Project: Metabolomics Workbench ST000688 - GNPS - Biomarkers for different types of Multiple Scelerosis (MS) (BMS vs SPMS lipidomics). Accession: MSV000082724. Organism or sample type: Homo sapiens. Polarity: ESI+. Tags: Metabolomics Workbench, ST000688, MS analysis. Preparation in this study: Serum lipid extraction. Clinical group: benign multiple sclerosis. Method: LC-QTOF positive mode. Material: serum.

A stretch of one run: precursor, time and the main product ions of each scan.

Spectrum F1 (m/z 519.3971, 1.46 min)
strong (>30%): 460.251 314.277 146.981
medium (5-30%): 459.248 519.401 313.273 501.392 184.072
weak (<5%): 147.985 465.371 86.097 502.331 483.383 517.664

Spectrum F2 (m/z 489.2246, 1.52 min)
strong (>30%): 489.227 105.070
medium (5-30%): 369.169 383.148 119.050 249.110 303.221 293.102 445.370 283.111
weak (<5%): 418.383 263.092 237.145 209.117

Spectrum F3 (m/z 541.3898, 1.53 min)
strong (>30%): 541.387
medium (5-30%): 523.424 438.206 437.207
weak (<5%): 104.105 505.420 483.246 346.201 247.134 327.206 262.980 539.655 524.414 524.437

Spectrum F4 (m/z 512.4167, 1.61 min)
strong (>30%): 512.416 184.073 327.202 495.400
medium (5-30%): 125.000 133.085 477.395 89.060 459.387 441.382 313.272 478.331 177.112
weak (<5%): 166.062

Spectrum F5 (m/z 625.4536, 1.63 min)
strong (>30%): 625.454
medium (5-30%): 104.107 518.323
weak (<5%): 459.246 543.326 496.339 184.073 482.735 572.436 518.345 497.342 479.344 623.447 608.359

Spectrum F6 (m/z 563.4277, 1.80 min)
strong (>30%): 563.429 339.251
weak (<5%): 247.167 504.238 561.621

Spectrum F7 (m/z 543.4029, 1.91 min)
strong (>30%): 543.401
medium (5-30%): 483.195
weak (<5%): 484.253 184.072 485.262 541.657 483.246 525.455 325.208 483.273 487.171 541.572 525.392 337.268

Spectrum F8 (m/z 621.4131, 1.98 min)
strong (>30%): 561.306 184.073 561.380 505.277
medium (5-30%): 562.307 104.107 502.232 565.207 561.343 543.361 585.452 559.441 491.328 579.410

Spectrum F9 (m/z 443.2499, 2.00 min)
strong (>30%): 387.194 331.132 443.252
medium (5-30%): 175.016 275.063 231.071 339.007 83.050
weak (<5%): 338.997 111.112 408.353 323.227

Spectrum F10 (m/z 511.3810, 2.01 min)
strong (>30%): 184.073 493.349
medium (5-30%): 185.076 104.108 105.111 125.000
weak (<5%): 328.293 86.097 509.717 258.110 434.275 327.290 166.062

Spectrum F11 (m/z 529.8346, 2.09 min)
strong (>30%): 471.284 529.831
medium (5-30%): 104.107 184.073 492.344
weak (<5%): 500.292 493.351 124.999 86.096 445.197 146.982 513.286 327.287 499.790

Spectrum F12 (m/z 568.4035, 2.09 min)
strong (>30%): 510.355
medium (5-30%): 568.409 184.073 492.344
weak (<5%): 104.108 509.263
